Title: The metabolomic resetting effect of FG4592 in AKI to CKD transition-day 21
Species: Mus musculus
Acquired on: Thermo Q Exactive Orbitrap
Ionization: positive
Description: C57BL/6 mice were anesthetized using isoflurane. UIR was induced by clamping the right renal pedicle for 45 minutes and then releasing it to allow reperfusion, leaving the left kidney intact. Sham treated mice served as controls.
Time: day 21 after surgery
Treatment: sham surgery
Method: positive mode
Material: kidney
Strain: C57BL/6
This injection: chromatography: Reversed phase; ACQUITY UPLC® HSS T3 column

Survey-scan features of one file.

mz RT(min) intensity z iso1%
130.1 3.77 7.7e5 - -
134.0 3.77 6.6e5 - -
132.1 3.77 5.7e5 - -
182.0 3.77 5.1e5 - -
107.1 3.77 4.9e5 - -
83.1 3.77 4.5e5 - -
99.1 3.77 3.6e5 - -
112.1 3.77 2.7e5 - -
271.1 3.77 2.5e5 - -
179.1 3.77 2.2e5 - -
174.1 3.77 2.2e5 - -
205.1 3.79 2.7e6 - -
145.0 3.79 2.6e6 - -
171.1 3.79 2.3e6 - -
151.1 3.79 5.2e5 - -
176.1 3.79 2.7e5 - -
115.1 3.79 2.5e5 - -
144.1 3.81 1.1e6 1 14
325.2 3.81 1.1e6 - -
144.1 3.81 9.2e5 1 16
160.0 3.81 9.0e5 - -
260.1 3.81 4.6e5 1 26
164.1 3.81 3.7e5 - -
152.1 3.81 3.4e5 - -
168.1 3.81 2.5e5 - -
156.0 3.84 1.1e6 - -
129.1 3.84 1.1e6 - -
128.1 3.84 4.1e5 - -
140.1 3.84 3.3e5 - -
145.0 3.86 2.5e6 - -
183.0 3.86 9.6e5 - -
114.1 3.86 7.1e5 - -
160.1 3.86 4.7e5 - -
138.1 3.86 4.3e5 - -
100.1 3.86 2.5e5 - -
113.0 3.89 1.8e6 - -
111.1 3.89 1.3e6 - -
218.1 3.89 4.6e5 - -
99.1 3.89 4.5e5 - -
88.1 3.89 3.3e5 - -
140.0 3.89 3.3e5 - -
100.1 3.89 2.2e5 - -
123.1 3.91 2.4e6 - -
171.1 3.91 1.9e6 1 12
144.1 3.91 9.2e5 - -
153.0 3.91 5.5e5 - -
86.1 3.91 5.4e5 - -
131.1 3.91 3.4e5 - -
187.1 3.91 3.2e5 - -
167.1 3.91 3.1e5 - -
142.1 3.91 2.9e5 - -
147.1 3.91 2.8e5 - -
100.1 3.91 2.5e5 - -
127.1 3.91 2.4e5 - -
143.1 3.91 2.3e5 - -
148.1 3.91 2.2e5 - -
117.1 3.91 2.1e5 - -
205.1 3.94 2.9e6 1 13
107.1 3.94 5.3e5 - -
217.2 3.94 4.0e5 - -
179.1 3.94 2.4e5 - -
128.1 3.96 1.5e6 - -
246.1 3.96 9.9e5 1 13
160.0 3.96 8.9e5 - -
223.1 3.96 7.4e5 - -
114.1 3.96 6.3e5 - -
186.1 3.96 2.3e5 - -
264.1 3.98 2.8e6 1 12
127.0 3.98 2.4e6 - -
126.1 3.98 9.7e5 - -
130.1 3.98 7.7e5 - -
182.1 3.98 5.1e5 - -
133.1 3.98 4.2e5 - -
140.0 3.98 3.7e5 - -
131.1 3.98 3.7e5 - -
99.0 3.98 2.7e5 - -
112.1 3.98 2.3e5 - -
129.1 4.01 1.3e6 - -
144.1 4.01 1.1e6 - -
144.1 4.01 1.0e6 - -
115.0 4.01 6.4e5 - -
153.1 4.01 4.9e5 - -
121.1 4.01 3.2e5 - -
211.1 4.01 2.5e5 - -
232.0 4.01 2.3e5 1 18
200.2 4.01 2.2e5 - -
127.0 4.03 2.4e6 - -
410.3 4.03 1.4e6 1 31
133.1 4.03 6.1e5 - -
119.0 4.03 3.4e5 - -
231.2 4.03 3.2e5 - -
142.1 4.03 2.6e5 - -
133.1 4.03 2.1e5 - -
137.0 4.06 3.3e6 1 11
111.1 4.06 1.2e6 - -
137.1 4.06 4.6e5 - -
176.0 4.08 4.3e5 - -
138.0 4.08 2.4e5 - -
122.1 4.08 2.4e5 - -
84.1 4.08 2.2e5 - -
205.1 4.11 3.0e6 1 12
171.1 4.11 2.3e6 1 11
128.1 4.11 1.4e6 - -
160.0 4.11 8.9e5 - -
138.1 4.11 5.8e5 - -
166.1 4.11 5.7e5 - -
153.0 4.11 5.4e5 - -
314.1 4.11 4.7e5 1 12
107.1 4.11 4.5e5 - -
153.1 4.11 3.7e5 - -
169.1 4.11 3.3e5 - -
163.0 4.11 3.1e5 - -
137.1 4.11 3.1e5 - -
155.1 4.11 2.6e5 - -
200.2 4.11 2.3e5 - -
167.1 4.11 2.2e5 - -
159.0 4.13 1.7e6 - -
129.1 4.13 8.9e5 - -
119.1 4.13 5.6e5 - -
145.1 4.13 2.0e5 - -
128.1 4.16 1.4e6 - -
130.1 4.16 7.1e5 - -
158.1 4.16 5.1e5 - -
140.1 4.16 4.0e5 - -
190.1 4.16 3.6e5 - -
187.1 4.16 3.2e5 - -
152.1 4.16 3.1e5 - -
179.1 4.16 2.2e5 - -
114.1 4.18 6.0e5 - -
151.1 4.18 5.2e5 - -
160.1 4.18 4.7e5 - -
237.2 4.18 4.2e5 - -
185.1 4.18 2.5e5 - -
135.1 4.18 2.4e5 - -
155.0 4.21 6.0e5 - -
99.1 4.21 4.3e5 - -
174.1 4.21 2.4e5 - -
148.1 4.21 2.2e5 - -
113.0 4.23 1.8e6 - -
217.2 4.23 4.2e5 - -
152.1 4.23 3.0e5 - -
115.1 4.23 3.0e5 - -
127.0 4.26 2.2e6 1 15
126.1 4.26 9.3e5 - -
132.0 4.26 5.7e5 - -
206.1 4.26 3.8e5 - -
169.1 4.26 3.1e5 - -
131.1 4.26 3.0e5 - -
112.1 4.26 2.6e5 - -
183.0 4.28 1.1e6 1 7
124.0 4.28 9.6e5 - -
160.0 4.28 9.3e5 1 15
237.2 4.28 4.7e5 - -
117.1 4.28 2.1e5 - -
145.1 4.30 2.4e6 - -
113.0 4.30 1.6e6 - -
301.1 4.30 5.9e5 - -
160.1 4.30 4.3e5 - -
99.0 4.30 2.9e5 - -
205.1 4.33 2.8e6 - -
224.1 4.33 6.8e5 - -
261.1 4.33 6.2e5 1 23
138.1 4.33 5.2e5 - -
115.1 4.33 2.2e5 - -
145.0 4.35 2.4e6 - -
111.1 4.35 1.3e6 - -
160.0 4.35 8.8e5 - -
114.1 4.35 6.9e5 - -
107.1 4.35 4.5e5 - -
167.0 4.35 3.5e5 - -
199.2 4.38 1.8e6 1 15
129.1 4.38 1.0e6 - -
158.1 4.38 4.4e5 - -
160.1 4.38 4.4e5 - -
151.1 4.38 4.3e5 - -
127.1 4.38 2.3e5 - -
179.1 4.38 2.2e5 - -
101.1 4.40 1.7e6 - -
119.1 4.40 5.7e5 - -
88.1 4.40 3.1e5 - -
120.1 4.40 2.7e5 - -
140.1 4.43 3.1e5 - -
101.1 4.43 2.2e5 - -
158.0 4.43 2.2e5 - -
205.1 4.45 3.0e6 1 12
171.1 4.45 2.2e6 - -
127.0 4.45 2.2e6 - -
102.1 4.45 1.9e6 - -
111.1 4.45 1.8e6 1 9
143.0 4.45 1.1e6 1 17
142.0 4.45 1.1e6 1 19
177.0 4.45 8.3e5 - -
155.0 4.45 6.5e5 - -
217.2 4.45 5.2e5 - -
152.1 4.45 3.2e5 - -
99.0 4.45 3.1e5 - -
182.1 4.45 2.6e5 - -
135.9 4.45 2.4e5 - -
155.1 4.45 2.1e5 - -
199.2 4.48 2.0e6 - -
